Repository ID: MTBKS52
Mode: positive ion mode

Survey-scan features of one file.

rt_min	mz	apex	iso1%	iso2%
14.65	578.572	4.1e1	-	-
14.65	538.517	3.5e1	-	-
14.65	574.528	2.9e1	-	-
14.65	145.954	2.8e1	-	-
14.65	565.542	2.1e1	-	-
14.65	183.970	2.1e1	-	-
14.65	623.645	1.5e1	-	-
14.65	399.342	1.5e1	-	-
14.66	575.547	2.0e1	-	-
14.66	100.014	1.4e1	-	-
14.66	739.376	9.6e0	-	-
14.67	618.587	2.7e1	-	-
14.67	137.976	1.6e1	-	-
14.67	487.357	1.5e1	-	-
14.68	112.517	3.4e1	-	-
14.68	588.548	3.1e1	-	-
14.68	739.221	2.0e1	-	-
14.69	731.450	1.1e2	-	-
14.69	141.987	6.7e1	-	-
14.69	636.647	3.3e1	-	-
14.70	529.398	5.8e1	-	-
14.70	594.601	4.2e1	-	-
14.70	632.619	3.0e1	-	-
14.70	241.899	2.3e1	-	-
14.71	492.461	4.0e1	-	-
14.71	512.517	3.6e1	-	-
14.71	142.995	2.4e1	-	-
14.71	495.496	2.1e1	-	-
14.71	620.592	4.1e1	-	-
14.71	631.578	1.4e1	-	-
14.73	592.585	4.8e1	-	-
14.73	672.650	2.8e1	-	-
14.73	454.448	2.5e1	-	-
14.74	115.968	2.8e1	-	-
14.75	564.558	5.2e1	-	-
14.75	567.568	3.0e1	-	-
14.75	650.637	2.9e1	-	-
14.75	547.505	2.3e1	-	-
14.75	614.553	2.1e1	-	-
14.76	546.495	4.2e1	-	-
